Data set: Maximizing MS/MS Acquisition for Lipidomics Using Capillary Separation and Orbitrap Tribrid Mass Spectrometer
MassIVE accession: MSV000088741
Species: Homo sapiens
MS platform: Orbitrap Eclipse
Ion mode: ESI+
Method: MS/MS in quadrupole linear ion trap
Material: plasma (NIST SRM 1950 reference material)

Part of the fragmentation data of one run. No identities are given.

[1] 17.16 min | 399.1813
54.9240 | 27 / 56.9411 | 96 / 71.0691 | 45 / 81.0731 | 26 / 83.0160 | 57 / 85.0601 | 58 / 101.0281 | 63 / 111.0770 | 47 / 129.0520 | 32 / 199.0760 | 100 / 213.0160 | 43 / 299.1601 | 40 / 339.3231 | 42 / 381.2851 | 31

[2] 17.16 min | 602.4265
83.0881 | 12 / 85.1140 | 11 / 102.1330 | 53 / 157.0640 | 11 / 175.1810 | 12 / 185.1770 | 22 / 213.0710 | 100 / 299.2581 | 20 / 343.1381 | 59 / 411.3930 | 59 / 439.3910 | 62 / 455.2860 | 74 / 455.7251 | 11 / 567.3990 | 21

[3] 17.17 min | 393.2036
56.8940 | 30 / 71.0440 | 33 / 85.0080 | 31 / 89.0150 | 59 / 95.0351 | 26 / 109.0550 | 32 / 123.1350 | 36 / 133.0941 | 49 / 151.0130 | 26 / 195.0920 | 100 / 334.3370 | 24 / 338.0560 | 87 / 359.0580 | 27 / 376.3550 | 93

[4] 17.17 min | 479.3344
56.9490 | 22 / 88.9951 | 63 / 100.0390 | 23 / 102.0760 | 44 / 123.0670 | 41 / 133.0601 | 32 / 202.1470 | 42 / 227.1210 | 79 / 242.2710 | 100 / 284.1550 | 22 / 284.7590 | 24 / 285.2090 | 26 / 302.1801 | 58 / 461.4900 | 29

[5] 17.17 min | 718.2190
81.0531 | 10 / 83.1100 | 17 / 97.1350 | 13 / 109.0741 | 20 / 115.1281 | 4 / 123.1180 | 12 / 184.0410 | 8 / 197.1660 | 6 / 222.2410 | 4 / 240.1960 | 100

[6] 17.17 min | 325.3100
57.0271 | 100 / 69.0390 | 59 / 71.0880 | 50 / 80.9871 | 48 / 83.0340 | 53 / 85.0470 | 34 / 86.0380 | 37 / 95.0301 | 63 / 109.0531 | 52 / 111.1510 | 32 / 121.1270 | 34 / 123.1310 | 32 / 137.1400 | 32 / 307.1991 | 42

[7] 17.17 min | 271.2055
54.9510 | 33 / 56.9611 | 100 / 58.0160 | 89 / 69.0220 | 52 / 70.9800 | 35 / 81.1011 | 36 / 97.0021 | 34 / 103.9800 | 34 / 111.0500 | 62 / 148.0071 | 35 / 152.8771 | 34 / 174.0100 | 50 / 216.1901 | 56 / 254.2380 | 83

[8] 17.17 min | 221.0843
57.0310 | 7 / 73.0740 | 19 / 75.0471 | 8 / 82.9941 | 5 / 91.0551 | 15 / 93.0591 | 7 / 107.0920 | 4 / 121.0261 | 6 / 148.9890 | 100 / 167.1350 | 4 / 177.0170 | 6 / 181.0430 | 5 / 205.0810 | 5 / 208.9320 | 9

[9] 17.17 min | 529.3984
86.1210 | 5 / 104.0981 | 75 / 184.0611 | 100 / 511.4370 | 18

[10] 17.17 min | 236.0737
56.9670 | 48 / 76.9960 | 12 / 95.0510 | 34 / 104.0600 | 14 / 105.0131 | 16 / 107.1191 | 6 / 124.0470 | 7 / 133.0540 | 7 / 140.9561 | 50 / 159.0941 | 5 / 179.1111 | 10 / 180.1140 | 52 / 219.0591 | 100 / 221.1231 | 6

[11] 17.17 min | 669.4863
184.0491 | 100 / 185.0511 | 18 / 283.3240 | 9 / 487.3560 | 5

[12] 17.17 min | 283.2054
54.9521 | 12 / 57.0490 | 5 / 69.0370 | 3 / 83.0810 | 3 / 88.0820 | 38 / 142.0721 | 100

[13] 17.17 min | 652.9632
358.9300 | 10 / 384.9310 | 37 / 400.7931 | 14 / 426.6950 | 31 / 427.2461 | 11 / 441.8940 | 11 / 443.0210 | 12 / 468.8700 | 32 / 483.8210 | 30 / 510.8810 | 56 / 515.0121 | 11 / 525.9290 | 43 / 552.9680 | 100 / 584.6501 | 11

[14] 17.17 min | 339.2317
54.9930 | 8 / 56.9960 | 18 / 68.9721 | 13 / 71.0900 | 9 / 80.9881 | 14 / 83.0860 | 16 / 85.0200 | 7 / 95.0871 | 16 / 109.1110 | 14 / 121.0390 | 10 / 123.1330 | 6 / 175.0550 | 6 / 283.1890 | 100 / 321.2590 | 7

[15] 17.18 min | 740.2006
86.0171 | 14 / 95.1081 | 17 / 102.0350 | 20 / 123.1500 | 14 / 182.1780 | 17 / 184.0220 | 100 / 233.1800 | 14 / 261.9380 | 12 / 309.2161 | 81 / 476.4751 | 16 / 546.4460 | 13 / 557.4380 | 26 / 616.7501 | 12 / 681.5260 | 16

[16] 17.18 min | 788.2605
68.9880 | 9 / 83.0641 | 12 / 85.9791 | 10 / 95.0710 | 12 / 97.0191 | 10 / 112.1460 | 15 / 126.0380 | 20 / 182.1660 | 36 / 184.1001 | 100 / 228.1040 | 13 / 266.1770 | 21 / 280.2450 | 40 / 292.2720 | 19 / 306.2520 | 13

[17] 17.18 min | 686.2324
104.1260 | 10 / 184.1161 | 14 / 224.9020 | 8 / 230.1900 | 100 / 355.0811 | 19 / 356.0571 | 8 / 357.0610 | 9 / 358.9580 | 19 / 361.0490 | 25 / 431.0890 | 10 / 503.3750 | 40 / 571.5200 | 9 / 571.8741 | 9 / 627.3751 | 24

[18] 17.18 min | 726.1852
102.0521 | 14 / 104.1051 | 11 / 147.1490 | 11 / 184.0810 | 100 / 216.0081 | 12 / 284.2480 | 9 / 285.1081 | 8 / 376.7041 | 7 / 487.2361 | 11 / 543.4551 | 53 / 546.6460 | 7 / 623.1251 | 7 / 667.5400 | 9 / 690.5740 | 6

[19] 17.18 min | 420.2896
56.9460 | 10 / 71.0930 | 14 / 81.0920 | 9 / 89.0471 | 9 / 133.0640 | 10 / 135.0970 | 8 / 149.0021 | 11 / 154.9740 | 9 / 171.1230 | 41 / 172.1591 | 25 / 309.2271 | 22 / 364.2291 | 10 / 365.2310 | 100 / 403.3910 | 13

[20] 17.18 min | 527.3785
106.1460 | 22 / 107.1170 | 4 / 184.1880 | 100 / 185.0870 | 63 / 186.0320 | 71 / 187.0260 | 17 / 260.1650 | 3 / 344.3590 | 4 / 507.4131 | 4 / 509.4320 | 45

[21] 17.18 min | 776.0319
74.0270 | 46 / 385.7041 | 65 / 427.8050 | 100 / 468.8570 | 41 / 469.8181 | 77 / 484.8350 | 59 / 511.8570 | 62 / 544.0850 | 65 / 579.7460 | 59 / 580.0510 | 64 / 607.1010 | 42 / 716.9860 | 69 / 717.3470 | 41 / 747.2921 | 51

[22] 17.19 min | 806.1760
83.0461 | 13 / 94.9630 | 7 / 98.1361 | 7 / 104.0820 | 26 / 112.0990 | 10 / 126.0311 | 24 / 140.1450 | 13 / 165.1170 | 11 / 182.0860 | 100 / 184.0930 | 56 / 210.1040 | 20 / 228.1250 | 63 / 266.2491 | 8 / 489.7820 | 10

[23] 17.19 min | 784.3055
81.0320 | 8 / 86.0910 | 11 / 95.0671 | 13 / 96.9461 | 7 / 135.0531 | 6 / 184.0101 | 100 / 268.1681 | 18 / 306.3530 | 9 / 307.1950 | 26 / 310.2830 | 18 / 311.2470 | 18 / 311.7070 | 6 / 489.8590 | 6 / 531.4880 | 5

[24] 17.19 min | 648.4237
85.9841 | 4 / 104.1050 | 7 / 125.0621 | 4 / 184.0370 | 100 / 185.1060 | 15 / 203.0641 | 6 / 262.1551 | 7 / 326.9000 | 3 / 355.3210 | 3 / 546.1300 | 7 / 598.2891 | 5 / 631.3140 | 5

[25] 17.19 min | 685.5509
95.0330 | 6 / 149.1110 | 8 / 155.1111 | 6 / 184.0810 | 15 / 221.1200 | 6 / 226.1220 | 11 / 227.1611 | 9 / 284.0421 | 8 / 341.9710 | 6 / 355.1890 | 6 / 359.0860 | 10 / 360.0041 | 10 / 382.4180 | 5 / 570.5950 | 100

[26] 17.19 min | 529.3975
104.0841 | 79 / 105.0900 | 20 / 184.0930 | 100 / 185.1140 | 31 / 347.3650 | 3 / 471.3220 | 8 / 512.4380 | 23

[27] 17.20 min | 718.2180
83.9410 | 4 / 98.1180 | 8 / 104.1371 | 7 / 112.0790 | 13 / 126.0761 | 8 / 140.0930 | 7 / 154.0990 | 11 / 167.9981 | 10 / 184.0520 | 55 / 196.2411 | 8 / 198.2001 | 5 / 224.2490 | 100 / 241.9971 | 6 / 533.8540 | 5

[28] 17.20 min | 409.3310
56.9771 | 16 / 66.9771 | 14 / 69.0181 | 28 / 81.0950 | 29 / 83.0530 | 37 / 89.0741 | 24 / 95.1031 | 43 / 97.0910 | 28 / 133.1250 | 16 / 195.0760 | 31 / 196.1410 | 17 / 228.9610 | 14 / 293.2990 | 24 / 409.3370 | 100

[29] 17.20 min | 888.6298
86.0850 | 36 / 101.9310 | 17 / 183.8300 | 39 / 184.1361 | 100 / 351.3770 | 51 / 487.4680 | 18 / 503.0740 | 26 / 535.2241 | 18 / 546.2280 | 33 / 547.3871 | 28 / 644.2410 | 19 / 822.1660 | 31 / 853.5380 | 21 / 857.0270 | 19

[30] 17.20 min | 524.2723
86.9910 | 23 / 89.1140 | 10 / 98.0780 | 3 / 99.0980 | 3 / 99.9570 | 4 / 104.9990 | 42 / 106.0581 | 71 / 125.9960 | 9 / 183.1300 | 29 / 183.8470 | 100 / 240.1660 | 4 / 258.1160 | 46 / 341.2980 | 80 / 447.3550 | 4

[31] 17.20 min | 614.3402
89.0511 | 14 / 133.1190 | 14 / 147.0170 | 5 / 177.0331 | 4 / 184.0640 | 4 / 341.3160 | 4 / 415.4001 | 5 / 465.2980 | 9 / 473.5341 | 15 / 487.2940 | 100 / 546.4011 | 65

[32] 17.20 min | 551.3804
104.0411 | 83 / 184.0730 | 100 / 221.0470 | 27 / 222.9810 | 31 / 225.0520 | 24 / 227.0580 | 20 / 239.1270 | 43 / 240.0400 | 17 / 241.1690 | 15 / 281.9521 | 30 / 301.0891 | 14 / 493.3440 | 33 / 506.3611 | 42 / 524.3860 | 81

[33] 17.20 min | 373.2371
73.0860 | 8 / 90.9680 | 10 / 91.9531 | 7 / 92.9390 | 7 / 123.0700 | 10 / 143.1810 | 6 / 202.0970 | 13 / 213.2551 | 11 / 286.0201 | 7 / 287.1130 | 30 / 288.1060 | 100 / 356.1981 | 41 / 356.8011 | 6 / 358.0700 | 8

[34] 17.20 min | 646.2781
86.0220 | 8 / 102.0510 | 4 / 104.0601 | 32 / 166.9610 | 4 / 184.0820 | 100 / 226.0060 | 19 / 246.8760 | 5 / 288.9090 | 6 / 305.9990 | 12 / 485.1851 | 13 / 506.3270 | 22 / 565.3351 | 3 / 587.3210 | 6 / 628.4160 | 4

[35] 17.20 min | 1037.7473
183.9850 | 42 / 415.1840 | 42 / 440.2750 | 47 / 483.1400 | 41 / 487.7390 | 43 / 666.1091 | 39 / 677.5220 | 35 / 707.4940 | 84 / 707.8210 | 32 / 708.1650 | 47 / 719.2371 | 100 / 721.4130 | 41 / 721.8000 | 77 / 913.8221 | 34

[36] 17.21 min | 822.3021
81.0240 | 92 / 83.0340 | 43 / 84.9740 | 86 / 95.1330 | 82 / 97.1221 | 28 / 98.0871 | 29 / 122.8960 | 28 / 126.0750 | 26 / 154.0721 | 57 / 168.0770 | 32 / 183.9740 | 100 / 210.2450 | 26 / 224.2120 | 46 / 308.2220 | 46

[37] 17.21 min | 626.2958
104.0520 | 24 / 221.1241 | 31 / 223.0840 | 16 / 224.9400 | 28 / 227.0621 | 20 / 239.0770 | 32 / 282.0140 | 76 / 283.2900 | 51 / 296.0150 | 16 / 299.1660 | 16 / 314.0091 | 35 / 415.3951 | 16 / 524.2690 | 100 / 580.2731 | 95

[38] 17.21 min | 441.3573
56.9390 | 36 / 81.0740 | 30 / 95.0810 | 55 / 102.1090 | 33 / 123.0730 | 30 / 127.1200 | 38 / 128.0860 | 27 / 158.9951 | 96 / 202.1700 | 25 / 216.1310 | 29 / 266.1420 | 28 / 313.2020 | 28 / 335.1931 | 47 / 382.3280 | 100

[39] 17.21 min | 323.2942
57.0390 | 100 / 66.9680 | 36 / 68.9990 | 46 / 70.9650 | 52 / 81.0960 | 46 / 83.0761 | 36 / 85.0430 | 56 / 95.0990 | 98 / 97.0820 | 69 / 109.1050 | 48 / 122.9950 | 93 / 149.0510 | 47 / 267.2130 | 92 / 305.1130 | 50

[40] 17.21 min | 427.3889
57.0430 | 11 / 71.0031 | 16 / 81.0471 | 4 / 97.1131 | 4 / 121.0851 | 13 / 139.0941 | 32 / 157.0670 | 3 / 185.1371 | 31 / 203.0401 | 100 / 324.3520 | 3

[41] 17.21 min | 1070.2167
86.1220 | 9 / 105.0480 | 7 / 146.9720 | 6 / 341.3610 | 6 / 487.2720 | 100 / 488.2830 | 31 / 546.3860 | 47 / 547.3820 | 15

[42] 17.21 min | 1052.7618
86.0471 | 7 / 104.0950 | 90 / 105.1180 | 10 / 184.0310 | 100 / 185.0220 | 7 / 506.3961 | 12 / 511.4271 | 11 / 524.3851 | 47 / 525.3890 | 8 / 526.4761 | 10 / 527.4660 | 7 / 528.3210 | 5 / 529.3480 | 47 / 529.9440 | 5

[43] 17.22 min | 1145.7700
86.0990 | 6 / 104.0731 | 23 / 184.0531 | 100 / 506.1580 | 3 / 506.5370 | 6 / 524.4230 | 27 / 622.4501 | 21

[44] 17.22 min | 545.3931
86.1120 | 6 / 105.0760 | 6 / 184.0760 | 100 / 185.0410 | 6 / 258.1190 | 3 / 486.1820 | 5 / 527.4650 | 16

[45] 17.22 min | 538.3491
104.1161 | 56 / 118.0750 | 28 / 148.9610 | 16 / 184.1020 | 86 / 198.1100 | 100 / 283.0880 | 11 / 299.1270 | 26 / 300.0131 | 17 / 300.9670 | 42 / 338.3340 | 10 / 341.3690 | 19 / 347.1200 | 9 / 417.0530 | 16 / 520.3150 | 16

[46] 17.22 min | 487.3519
56.9891 | 5 / 71.1011 | 4 / 95.0981 | 4 / 146.9440 | 88 / 176.9760 | 4 / 341.3660 | 100 / 346.4001 | 17 / 409.3611 | 10 / 443.3300 | 16

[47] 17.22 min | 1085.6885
86.1100 | 11 / 104.0980 | 100 / 503.3210 | 79 / 562.3840 | 65

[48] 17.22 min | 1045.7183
86.0600 | 9 / 104.1391 | 77 / 184.0641 | 100 / 504.2640 | 8 / 504.6701 | 3 / 506.4370 | 16 / 522.3860 | 57 / 524.4100 | 64 / 525.3340 | 3

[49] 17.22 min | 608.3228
86.0810 | 8 / 104.1161 | 48 / 184.0990 | 100 / 447.1581 | 5 / 477.3420 | 4 / 506.2950 | 11 / 562.2940 | 8

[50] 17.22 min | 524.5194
87.0600 | 36 / 87.8970 | 29 / 88.9270 | 25 / 99.0651 | 4 / 103.9350 | 21 / 106.0730 | 89 / 125.8740 | 10 / 199.0910 | 3 / 240.1561 | 4 / 258.1420 | 55 / 341.2860 | 100 / 447.3620 | 5

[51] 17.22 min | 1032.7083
104.0880 | 100 / 183.9930 | 28 / 253.1160 | 14 / 294.3510 | 13 / 298.1650 | 13 / 377.2140 | 8 / 487.2971 | 57 / 490.3630 | 9 / 506.2630 | 7 / 508.3330 | 18 / 509.4030 | 17 / 540.4800 | 9 / 546.3420 | 51 / 571.0421 | 8

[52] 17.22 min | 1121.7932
104.1361 | 100 / 161.1761 | 9 / 184.1470 | 81 / 244.8951 | 10 / 269.0770 | 10 / 312.9611 | 21 / 456.1760 | 14 / 524.4811 | 94 / 526.4440 | 18 / 528.5140 | 11 / 582.3140 | 11 / 692.6230 | 9 / 901.5710 | 9 / 982.7800 | 9

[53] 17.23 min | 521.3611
86.0881 | 6 / 104.0120 | 66 / 105.0821 | 17 / 184.0141 | 100 / 185.1030 | 26 / 463.3700 | 12 / 505.4081 | 18

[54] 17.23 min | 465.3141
56.8910 | 35 / 71.0440 | 24 / 89.0330 | 22 / 123.0611 | 21 / 163.0250 | 100 / 164.9580 | 17 / 191.0600 | 84 / 201.9140 | 21 / 213.0671 | 38 / 311.2681 | 63 / 361.9970 | 37 / 411.4201 | 18 / 429.4661 | 31 / 447.2901 | 72

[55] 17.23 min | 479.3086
102.0800 | 42 / 123.1420 | 52 / 184.0461 | 27 / 202.0830 | 100 / 227.1521 | 70 / 241.0700 | 28 / 242.1660 | 74 / 284.2380 | 41 / 284.7480 | 60 / 285.2590 | 28 / 334.6820 | 35 / 335.0840 | 31 / 372.1440 | 34 / 443.4090 | 33

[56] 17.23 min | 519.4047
104.1111 | 63 / 105.0760 | 17 / 123.0751 | 4 / 159.0831 | 5 / 184.0891 | 100 / 185.0591 | 28 / 384.3051 | 6 / 485.3961 | 3 / 503.4001 | 20

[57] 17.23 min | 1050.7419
105.1131 | 22 / 106.1180 | 4 / 183.9980 | 100 / 185.0240 | 30 / 186.0430 | 15 / 506.3940 | 8 / 507.4260 | 14 / 508.3490 | 16 / 509.4081 | 6 / 524.3961 | 32 / 525.4360 | 62 / 526.3911 | 63 / 527.3990 | 30

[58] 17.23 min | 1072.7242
86.0990 | 10 / 104.1090 | 100 / 105.1001 | 27 / 106.0930 | 5 / 146.9630 | 9 / 342.3510 | 5 / 487.3230 | 47 / 488.3070 | 80 / 489.3070 | 75 / 490.3030 | 30 / 546.4080 | 20 / 547.4490 | 36 / 548.3480 | 31 / 549.3801 | 20

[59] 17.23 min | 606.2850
86.0751 | 27 / 102.0170 | 13 / 104.0731 | 47 / 184.1351 | 10 / 262.9550 | 32 / 267.9590 | 85 / 283.9280 | 23 / 293.9850 | 9 / 322.0200 | 100 / 494.3730 | 6 / 535.2850 | 13 / 553.3220 | 8 / 588.4110 | 10 / 606.2761 | 10

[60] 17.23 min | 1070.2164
86.0581 | 15 / 105.1191 | 15 / 146.9140 | 10 / 341.3521 | 7 / 487.3230 | 100 / 488.3191 | 92 / 488.8390 | 3 / 489.3310 | 23 / 546.4041 | 28 / 547.3830 | 42 / 548.2690 | 7 / 548.5900 | 7

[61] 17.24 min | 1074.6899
86.0450 | 19 / 105.1100 | 13 / 146.9230 | 9 / 184.0550 | 57 / 487.3060 | 100 / 488.2341 | 10 / 489.4901 | 13 / 492.2250 | 63 / 506.3010 | 8 / 524.3400 | 20 / 525.3120 | 26 / 546.3790 | 32 / 550.4030 | 20 / 551.4530 | 38

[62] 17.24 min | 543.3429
85.0360 | 3 / 104.0751 | 100 / 184.0400 | 7 / 240.0450 | 3 / 341.3310 | 7 / 447.1420 | 4 / 476.9641 | 4 / 484.2240 | 12 / 506.3920 | 25 / 513.8521 | 15 / 525.2410 | 14 / 543.3480 | 25

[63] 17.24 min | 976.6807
104.1270 | 66 / 180.2000 | 6 / 184.1930 | 12 / 243.1000 | 6 / 260.8931 | 10 / 286.9860 | 11 / 434.7330 | 10 / 487.2690 | 100 / 546.3730 | 44 / 630.2941 | 7 / 852.3070 | 9 / 926.6860 | 15 / 930.4050 | 6 / 941.5790 | 12

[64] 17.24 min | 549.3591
104.0291 | 46 / 105.0750 | 23 / 106.1421 | 7 / 146.9250 | 3 / 184.0090 | 4 / 488.2950 | 3 / 489.3770 | 27 / 490.3020 | 100

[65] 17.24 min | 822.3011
95.0680 | 58 / 96.0230 | 27 / 104.1180 | 18 / 109.0311 | 27 / 121.9460 | 17 / 136.9950 | 18 / 183.9890 | 100 / 211.1850 | 17 / 340.3530 | 34 / 487.3250 | 34 / 489.9680 | 20 / 514.7880 | 22 / 558.8510 | 21 / 701.3760 | 31

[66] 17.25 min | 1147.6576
86.0680 | 11 / 104.0700 | 90 / 184.0600 | 100 / 185.1471 | 15 / 341.2560 | 5 / 341.6530 | 5 / 387.7580 | 4 / 505.3740 | 5 / 506.3760 | 7 / 524.3750 | 91 / 525.2391 | 9 / 526.4410 | 5 / 546.3030 | 6 / 623.5950 | 11

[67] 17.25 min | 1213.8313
86.0721 | 6 / 104.0811 | 14 / 184.0621 | 100 / 506.4280 | 5 / 524.4240 | 16 / 690.4901 | 16

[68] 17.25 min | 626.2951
223.0950 | 10 / 225.0010 | 13 / 226.9780 | 11 / 239.1070 | 17 / 240.0940 | 11 / 241.1200 | 9 / 281.9800 | 23 / 283.2440 | 27 / 284.2201 | 26 / 296.0030 | 9 / 297.0970 | 11 / 300.9651 | 10 / 525.3220 | 100 / 581.3101 | 75

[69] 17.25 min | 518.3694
86.0411 | 6 / 104.1441 | 60 / 159.0480 | 7 / 160.0441 | 3 / 184.1290 | 100 / 383.3800 | 6 / 502.3490 | 13

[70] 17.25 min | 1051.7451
86.1010 | 9 / 105.1080 | 26 / 106.1320 | 9 / 184.0871 | 100 / 185.0260 | 34 / 186.0080 | 30 / 507.3340 | 19 / 508.3120 | 14 / 509.3430 | 17 / 524.5010 | 32 / 525.4190 | 44 / 526.3400 | 71 / 527.3820 | 37 / 528.3760 | 24

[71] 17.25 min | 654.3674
353.2380 | 17 / 525.2970 | 12 / 530.4061 | 10 / 581.3070 | 58 / 637.4370 | 100

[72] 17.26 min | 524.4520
85.9190 | 5 / 97.9050 | 3 / 103.8590 | 17 / 105.9800 | 80 / 125.8970 | 11 / 183.2110 | 39 / 183.8320 | 100 / 199.1630 | 3 / 240.1480 | 4 / 258.1330 | 57 / 311.3500 | 3 / 341.3220 | 91 / 447.2760 | 23

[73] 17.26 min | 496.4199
86.1190 | 7 / 184.1021 | 100 / 313.2940 | 3 / 478.3521 | 15

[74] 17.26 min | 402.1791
98.9641 | 100 / 100.0320 | 33 / 149.0300 | 12 / 171.0260 | 23 / 221.0600 | 14 / 222.0220 | 16 / 225.0311 | 38 / 225.9670 | 44 / 239.0520 | 18 / 240.1151 | 25 / 295.8231 | 13 / 296.1980 | 25 / 313.9860 | 14 / 347.2010 | 10

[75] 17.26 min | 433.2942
56.9540 | 55 / 71.0451 | 98 / 95.0160 | 13 / 97.0360 | 14 / 119.1001 | 100 / 120.0741 | 50 / 123.1151 | 25 / 135.1100 | 40 / 136.0860 | 16 / 141.0961 | 42 / 148.9590 | 74 / 341.2881 | 13 / 377.2320 | 25 / 415.4640 | 19

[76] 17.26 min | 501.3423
74.0801 | 6 / 83.0620 | 8 / 97.0750 | 5 / 117.0370 | 6 / 123.1670 | 9 / 159.1111 | 100 / 164.9690 | 5 / 174.1730 | 7 / 247.1751 | 6 / 265.2520 | 15 / 381.3451 | 89 / 445.3061 | 9 / 483.4360 | 7 / 501.3470 | 89

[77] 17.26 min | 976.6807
104.1330 | 100 / 146.8140 | 11 / 295.1150 | 8 / 443.3100 | 6 / 465.1800 | 45 / 487.3101 | 95 / 487.7090 | 7 / 488.2740 | 79 / 489.5000 | 6 / 546.3801 | 63 / 546.9290 | 13 / 547.3480 | 72 / 752.7720 | 6 / 849.6951 | 7

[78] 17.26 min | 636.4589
165.0070 | 9 / 184.0480 | 49 / 184.9680 | 10 / 241.0530 | 3 / 297.1460 | 8 / 337.0680 | 4 / 353.1971 | 48 / 393.1270 | 6 / 469.1910 | 6 / 525.1950 | 40 / 581.2960 | 100

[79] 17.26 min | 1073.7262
86.0990 | 7 / 104.0980 | 100 / 105.0451 | 7 / 124.9761 | 7 / 184.0090 | 100 / 341.3510 | 5 / 488.2870 | 9 / 489.3480 | 10 / 490.3501 | 9 / 501.4831 | 7 / 506.4911 | 8 / 524.4111 | 46 / 532.3350 | 8 / 550.4310 | 63

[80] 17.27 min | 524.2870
86.9970 | 5 / 183.9441 | 100 / 258.2100 | 17 / 259.2160 | 9 / 448.4440 | 11 / 507.4660 | 91

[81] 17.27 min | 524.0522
104.1010 | 14 / 105.1410 | 100 / 125.9010 | 6 / 183.8480 | 68 / 258.2360 | 20 / 447.4340 | 10 / 506.5380 | 70

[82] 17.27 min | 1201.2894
104.0580 | 100 / 312.0331 | 14 / 487.1771 | 26 / 487.6990 | 10 / 626.2010 | 16 / 700.1570 | 13 / 726.2760 | 9 / 921.6690 | 11 / 940.4600 | 14 / 984.4070 | 12 / 1024.6671 | 42 / 1060.3010 | 16 / 1069.0090 | 13 / 1183.3530 | 9

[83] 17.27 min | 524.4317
184.2120 | 100 / 185.0910 | 48 / 186.0661 | 33 / 343.3690 | 4 / 508.4970 | 34

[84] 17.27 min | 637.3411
184.0220 | 31 / 185.0480 | 7 / 297.1160 | 3 / 336.9911 | 5 / 353.1520 | 16 / 393.0930 | 11 / 469.2490 | 5 / 525.2780 | 35 / 581.3010 | 100

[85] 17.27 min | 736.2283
69.0371 | 18 / 74.0901 | 10 / 83.1090 | 16 / 98.1061 | 5 / 112.0381 | 8 / 126.0700 | 9 / 140.0461 | 10 / 153.9810 | 10 / 184.0350 | 34 / 210.1630 | 11 / 490.0880 | 30 / 553.5051 | 100 / 554.0710 | 4 / 677.4390 | 40

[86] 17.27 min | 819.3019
184.1190 | 13 / 278.3441 | 12 / 280.2190 | 100 / 281.1580 | 9 / 288.2600 | 23 / 294.2790 | 36 / 295.3110 | 28 / 296.1551 | 17 / 297.1851 | 46 / 306.2401 | 60 / 322.0390 | 9 / 322.3570 | 17 / 323.2220 | 37 / 324.2271 | 52

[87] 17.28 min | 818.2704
81.0110 | 4 / 83.0371 | 5 / 95.0710 | 7 / 104.0180 | 5 / 109.0841 | 5 / 120.9780 | 5 / 184.0420 | 10 / 278.2400 | 21 / 286.2230 | 8 / 294.2321 | 100 / 296.2120 | 85 / 304.2000 | 12 / 322.2031 | 75 / 635.5090 | 7

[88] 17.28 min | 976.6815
104.0830 | 63 / 184.1040 | 43 / 260.0680 | 16 / 465.1050 | 46 / 487.2361 | 100 / 488.1600 | 34 / 488.5080 | 23 / 489.3560 | 22 / 546.2890 | 56 / 546.6470 | 24 / 547.3160 | 65 / 548.5530 | 57 / 646.5560 | 22 / 679.0950 | 24

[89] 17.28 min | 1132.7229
104.0671 | 43 / 183.8600 | 7 / 226.8490 | 3 / 341.1820 | 4 / 486.9750 | 5 / 487.2931 | 100 / 487.8260 | 12 / 546.3701 | 72 / 546.9500 | 10

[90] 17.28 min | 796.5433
86.0830 | 9 / 104.1061 | 55 / 147.0000 | 3 / 184.0850 | 47 / 341.1570 | 3 / 465.3370 | 55 / 487.2660 | 100 / 546.4210 | 90

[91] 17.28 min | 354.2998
54.9770 | 23 / 56.9240 | 46 / 58.9230 | 42 / 69.0110 | 100 / 81.0571 | 35 / 83.0570 | 49 / 86.0960 | 37 / 87.0200 | 49 / 97.0940 | 49 / 123.0680 | 41 / 283.0700 | 32 / 298.0690 | 30 / 336.4000 | 35 / 340.2530 | 48
